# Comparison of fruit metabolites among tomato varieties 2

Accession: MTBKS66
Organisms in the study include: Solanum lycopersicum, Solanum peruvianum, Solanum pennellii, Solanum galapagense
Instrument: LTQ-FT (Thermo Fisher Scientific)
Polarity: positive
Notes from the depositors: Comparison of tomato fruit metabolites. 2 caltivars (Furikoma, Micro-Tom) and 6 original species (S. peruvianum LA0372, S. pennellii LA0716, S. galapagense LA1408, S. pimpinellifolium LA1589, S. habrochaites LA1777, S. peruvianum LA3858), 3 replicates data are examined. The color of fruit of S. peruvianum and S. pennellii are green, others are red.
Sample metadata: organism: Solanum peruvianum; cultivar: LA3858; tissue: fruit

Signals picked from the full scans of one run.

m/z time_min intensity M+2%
540.940 46.62 1.0e4 -
309.998 46.68 2.3e4 -
382.030 46.68 1.9e4 -
379.035 46.68 1.6e4 -
311.995 46.68 1.4e4 -
1253.539 46.68 1.1e4 -
810.436 46.68 9.5e3 -
378.046 46.68 8.7e3 -
1390.782 46.68 5.7e3 -
381.037 46.71 2.4e4 -
380.038 46.71 9.3e3 -
410.763 46.71 8.8e3 -
235.175 46.73 6.4e3 -
378.021 46.73 6.4e3 -
784.546 46.73 6.3e3 -
308.001 46.76 2.2e4 -
376.024 46.76 6.3e3 -
818.416 46.79 1.1e4 -
782.620 46.79 8.7e3 -
541.275 46.82 5.1e3 -
367.281 46.84 2.5e4 -
975.562 46.87 2.4e4 -
349.275 46.87 1.9e4 -
239.212 46.90 7.9e3 -
609.240 46.95 6.3e3 -
726.363 46.98 1.4e4 -
323.259 47.00 1.7e4 -
403.234 47.00 1.6e4 -
470.358 47.00 1.1e4 -
104.166 47.00 1.0e4 -
403.228 47.00 7.4e3 -
782.505 47.00 7.2e3 -
1101.664 47.00 6.8e3 -
1103.710 47.03 1.3e4 -
327.272 47.03 1.2e4 -
741.499 47.03 9.8e3 -
742.515 47.03 7.8e3 -
610.188 47.06 1.4e4 -
756.559 47.08 1.3e4 -
1392.862 47.08 1.0e4 -
380.042 47.08 6.8e3 -
249.206 47.11 1.3e4 -
810.939 47.14 6.0e3 -
540.604 47.16 1.4e4 -
1253.537 47.16 1.3e4 -
378.020 47.22 6.0e3 -
307.997 47.22 5.2e3 -
782.552 47.24 5.8e4 -
742.534 47.24 5.7e4 -
818.918 47.24 8.7e3 -
308.001 47.27 2.5e4 -
307.227 47.27 1.2e4 -
410.763 47.27 1.0e4 -
376.023 47.27 7.1e3 -
428.398 47.30 1.2e4 -
741.494 47.30 6.4e3 -
235.175 47.30 6.3e3 -
377.046 47.32 6.1e3 -
311.995 47.38 1.1e4 -
811.403 47.38 1.0e4 -
784.560 47.38 7.9e3 -
782.589 47.40 2.9e4 -
609.308 47.40 9.8e3 -
469.348 47.43 6.1e3 -
740.540 47.49 2.7e4 -
456.377 47.54 1.1e4 -
376.050 47.54 5.0e3 -
1064.665 47.57 1.4e4 -
541.617 47.57 1.2e4 -
380.042 47.57 7.9e3 -
741.554 47.57 6.9e3 -
759.554 47.57 5.8e3 -
456.385 47.59 7.2e4 -
698.561 47.59 3.4e4 -
1095.860 47.59 7.9e3 -
740.507 47.65 5.9e4 -
428.398 47.65 2.4e4 -
609.241 47.65 6.2e3 -
740.552 47.67 1.2e4 -
381.036 47.70 2.5e4 -
607.267 47.70 1.6e4 -
741.546 47.70 1.4e4 -
810.381 47.70 1.1e4 -
471.349 47.70 1.1e4 -
427.388 47.70 1.1e4 -
887.573 47.70 7.9e3 -
1142.668 47.70 6.6e3 -
266.233 47.73 1.8e4 -
367.284 47.75 3.4e4 -
741.495 47.75 1.5e4 -
818.414 47.75 1.1e4 -
377.047 47.75 8.9e3 -
975.563 47.78 3.3e4 -
389.267 47.78 1.1e4 -
760.578 47.78 1.0e4 -
367.286 47.81 5.5e4 -
384.312 47.81 2.8e4 -
810.442 47.81 6.8e3 -
409.384 47.83 2.6e4 -
784.559 47.83 6.6e3 -
405.241 47.86 1.1e4 -
427.395 47.89 6.7e4 -
488.375 47.89 1.9e4 -
1101.661 47.89 7.5e3 -
1079.627 47.92 1.9e4 -
747.510 47.97 1.0e4 -
585.453 47.97 8.3e3 -
1125.647 47.97 8.0e3 -
1391.854 48.00 1.2e4 -
610.188 48.00 1.0e4 -
610.302 48.00 6.1e3 -
409.384 48.02 2.3e4 -
249.206 48.02 1.4e4 -
540.938 48.05 9.7e3 -
348.291 48.10 1.6e4 -
409.384 48.13 2.2e4 -
541.282 48.16 2.8e4 -
540.604 48.16 1.3e4 -
741.497 48.18 1.1e4 -
1390.856 48.21 1.5e4 -
818.416 48.21 1.1e4 -
1103.712 48.21 9.4e3 -
1140.662 48.24 5.3e4 -
609.292 48.24 3.8e4 -
380.028 48.24 2.7e4 -
355.285 48.24 2.4e4 -
726.362 48.24 1.5e4 -
783.591 48.24 1.2e4 -
1139.615 48.24 1.1e4 -
742.515 48.24 1.0e4 -
1390.783 48.24 9.8e3 -
427.389 48.24 8.9e3 -
1123.603 48.24 7.1e3 -
236.177 48.24 6.5e3 -
760.581 48.27 8.0e3 -
380.041 48.29 8.2e3 -
783.556 48.35 1.9e4 -
740.541 48.35 1.6e4 -
468.391 48.35 1.5e4 -
376.050 48.37 6.4e3 -
308.001 48.40 2.7e4 -
309.999 48.40 2.1e4 -
380.028 48.43 2.4e4 -
796.590 48.43 1.0e4 -
610.302 48.43 5.9e3 -
810.883 48.46 7.6e3 -
379.029 48.46 5.6e3 -
424.364 48.51 1.7e4 -
309.998 48.54 2.3e4 -
611.277 48.54 7.3e3 -
818.416 48.57 1.2e4 -
702.540 48.59 1.1e4 -
609.311 48.59 7.2e3 -
380.043 48.59 7.0e3 -
540.623 48.59 5.9e3 -
746.565 48.62 9.1e3 -
752.445 48.65 2.3e4 -
811.921 48.68 2.4e4 -
380.338 48.68 1.5e4 -
1101.661 48.68 8.1e3 -
381.036 48.71 2.7e4 -
470.358 48.71 1.0e4 -
336.311 48.76 1.1e4 -
1103.708 48.76 1.1e4 -
1094.861 48.76 1.1e4 -
811.402 48.76 9.3e3 -
427.389 48.76 9.1e3 -
553.264 48.79 1.1e4 -
816.659 48.84 1.5e4 -
409.384 48.84 1.5e4 -
540.603 48.84 1.2e4 -
783.545 48.87 1.4e4 -
382.030 48.90 1.6e4 -
325.274 48.90 1.1e4 -
376.050 48.90 5.6e3 -
975.561 48.93 3.4e4 -
367.285 48.93 2.5e4 -
384.312 48.93 1.7e4 -
818.416 48.93 1.2e4 -
746.566 48.93 1.1e4 -
381.031 48.93 6.7e3 -
389.267 48.96 1.7e4 -
1140.620 48.96 8.6e3 -
1101.660 48.96 8.1e3 -
611.277 48.98 9.0e3 -
1123.717 48.98 8.3e3 -
235.183 49.04 5.0e4 -
810.379 49.04 1.2e4 -
470.358 49.04 1.2e4 -
609.311 49.04 8.6e3 -
236.185 49.07 8.0e4 -
258.659 49.07 1.6e4 -
756.558 49.10 1.2e4 -
610.301 49.13 1.1e4 -
783.591 49.13 9.9e3 -
235.175 49.13 8.1e3 -
739.494 49.13 5.4e3 -
1103.707 49.15 1.5e4 -
796.588 49.15 1.4e4 -
658.511 49.15 1.3e4 -
469.348 49.15 1.3e4 -
311.995 49.15 1.2e4 -
1126.691 49.15 1.1e4 -
810.884 49.15 8.8e3 -
236.178 49.15 7.7e3 -
1119.690 49.15 4.7e3 -
702.539 49.18 1.1e4 -
782.588 49.21 1.6e4 -
541.274 49.24 6.5e3 -
553.264 49.27 1.6e4 -
732.564 49.33 2.3e4 -
752.444 49.33 1.4e4 -
818.415 49.33 1.1e4 -
811.402 49.33 9.7e3 -
377.047 49.33 5.8e3 -
266.233 49.36 1.5e4 -
380.040 49.36 7.7e3 -
526.433 49.39 1.7e4 -
1254.543 49.39 1.4e4 -
610.303 49.39 7.2e3 -
1390.853 49.39 6.6e3 -
738.509 49.42 6.4e4 -
540.621 49.42 7.6e3 -
309.999 49.44 2.2e4 -
726.362 49.47 1.4e4 -
738.492 49.47 1.0e4 -
1126.694 49.47 9.0e3 -
1124.722 49.47 8.0e3 -
609.291 49.50 3.8e4 -
609.241 49.50 1.1e4 -
609.311 49.50 7.2e3 -
309.243 49.53 2.4e4 -
1118.681 49.53 6.6e3 -
614.486 49.59 1.3e4 -
540.939 49.59 1.2e4 -
1101.661 49.59 7.8e3 -
308.001 49.62 2.9e4 -
309.998 49.62 2.5e4 -
1253.536 49.65 1.8e4 -
739.512 49.71 2.6e4 -
470.358 49.71 1.1e4 -
438.380 49.77 1.5e4 -
738.492 49.77 7.5e3 -
1254.539 49.80 1.2e4 -
570.459 49.83 2.1e4 -
553.263 49.83 1.7e4 -
796.589 49.89 1.1e4 -
1123.716 49.89 9.3e3 -
309.998 49.92 2.4e4 -
1139.615 49.92 1.3e4 -
782.588 49.95 1.7e4 -
818.414 49.95 1.3e4 -
810.435 49.95 1.0e4 -
351.290 50.01 1.9e4 -
394.354 50.01 8.4e3 -
758.554 50.01 7.9e3 -
526.432 50.04 1.6e4 -
810.885 50.04 8.9e3 -
381.036 50.07 2.8e4 -
382.030 50.07 2.2e4 -
380.037 50.07 1.4e4 -
392.288 50.10 1.8e4 -
811.404 50.10 9.8e3 -
1000.567 50.13 1.6e4 -
266.233 50.13 1.6e4 -
311.995 50.13 8.7e3 -
1123.599 50.13 8.6e3 -
759.558 50.16 6.5e3 -
309.990 50.16 4.4e3 -
810.937 50.19 9.4e3 -
379.044 50.19 5.5e3 -
309.998 50.22 2.6e4 -
999.563 50.22 2.2e4 -
391.285 50.25 7.6e4 -
540.604 50.25 1.5e4 -
609.292 50.28 3.9e4 -
1124.646 50.28 1.7e4 -
482.406 50.31 1.2e4 -
726.362 50.31 9.3e3 -
609.310 50.31 6.4e3 -
309.998 50.34 2.6e4 -
553.263 50.34 1.2e4 -
308.001 50.37 2.9e4 -
469.347 50.37 9.7e3 -
249.206 50.43 1.3e4 -
395.316 50.46 1.6e4 -
438.380 50.49 1.4e4 -
1101.662 50.49 7.5e3 -
311.995 50.52 9.4e3 -
540.948 50.55 7.2e4 -
378.020 50.58 6.2e3 -
818.414 50.60 9.8e3 -
351.286 50.63 1.6e4 -
541.615 50.63 9.9e3 -
757.560 50.63 8.3e3 -
427.394 50.66 9.0e3 -
959.566 50.72 1.8e4 -
415.198 50.72 9.6e3 -
381.020 50.72 5.3e3 -
782.552 50.75 2.0e4 -
469.347 50.75 5.6e3 -
381.036 50.78 3.2e4 -
308.001 50.78 2.8e4 -
1254.537 50.78 1.2e4 -
796.589 50.78 1.1e4 -
811.401 50.78 9.5e3 -
376.050 50.78 7.3e3 -
541.282 50.81 2.6e4 -
1101.662 50.81 7.3e3 -
377.046 50.81 6.4e3 -
1495.747 50.84 1.0e4 -
783.542 50.87 6.1e3 -
810.436 50.90 5.7e3 -
758.554 50.93 6.3e3 -
782.588 50.96 1.1e4 -
714.492 50.96 8.0e3 -
1118.683 50.96 7.9e3 -
540.939 50.99 9.2e3 -
235.174 50.99 5.6e3 -
811.402 51.02 8.4e3 -
308.001 51.05 2.8e4 -
1103.706 51.05 1.4e4 -
359.750 51.05 9.9e3 -
378.019 51.05 4.9e3 -
351.290 51.08 7.2e4 -
553.263 51.11 1.5e4 -
311.995 51.11 1.2e4 -
351.286 51.11 1.1e4 -
718.524 51.11 8.4e3 -
609.291 51.14 3.7e4 -
249.206 51.14 1.3e4 -
1254.538 51.17 1.3e4 -
810.883 51.17 1.0e4 -
716.515 51.17 8.6e3 -
1124.718 51.17 6.8e3 -
697.483 51.20 2.0e4 -
266.233 51.20 1.6e4 -
609.310 51.20 6.8e3 -
784.590 51.23 9.8e3 -
812.424 51.26 8.9e3 -
540.603 51.32 1.3e4 -
783.555 51.32 8.4e3 -
714.492 51.35 1.1e4 -
1123.717 51.35 8.9e3 -
758.554 51.35 8.4e3 -
715.512 51.38 2.8e4 -
382.030 51.38 1.7e4 -
610.295 51.38 1.1e4 -
782.588 51.38 8.3e3 -
236.184 51.41 7.9e4 -
698.486 51.41 9.1e3 -
235.176 51.41 8.5e3 -
1125.648 51.41 7.9e3 -
1140.618 51.41 7.0e3 -
716.569 51.44 3.7e4 -
810.885 51.44 9.1e3 -
782.601 51.44 4.4e3 -
249.206 51.47 1.2e4 -
609.241 51.47 7.0e3 -
1118.688 51.47 6.2e3 -
540.622 51.50 5.2e3 -
714.509 51.53 7.6e4 -
818.414 51.63 8.4e3 -
719.527 51.63 7.2e3 -
607.293 51.66 8.2e3 -
308.001 51.69 2.9e4 -
719.544 51.69 2.1e4 -
810.436 51.69 1.0e4 -
427.394 51.69 9.2e3 -
540.957 51.69 5.2e3 -
1102.665 51.72 8.3e3 -
784.590 51.72 8.0e3 -
716.552 51.72 7.0e3 -
718.541 51.78 5.4e4 -
381.036 51.78 2.3e4 -
1253.488 51.78 4.7e3 -
1255.542 51.81 8.3e3 -
541.616 51.85 1.3e4 -
615.500 51.88 1.7e4 -
1495.762 51.88 9.6e3 -
540.939 51.88 9.4e3 -
777.552 51.88 7.4e3 -
553.597 51.91 1.2e4 -
1103.707 51.91 1.1e4 -
376.050 51.91 7.8e3 -
249.206 52.00 1.3e4 -
539.621 52.00 1.2e4 -
956.635 52.02 1.7e4 -
756.558 52.05 2.9e4 -
607.252 52.05 9.6e3 -
377.038 52.08 1.6e4 -
610.304 52.08 1.1e4 -
811.401 52.11 7.8e3 -
609.291 52.14 6.8e4 -
309.998 52.14 3.2e4 -
1101.660 52.14 1.1e4 -
608.272 52.14 8.6e3 -
782.552 52.17 1.5e4 -
1103.706 52.17 1.2e4 -
718.525 52.17 8.2e3 -
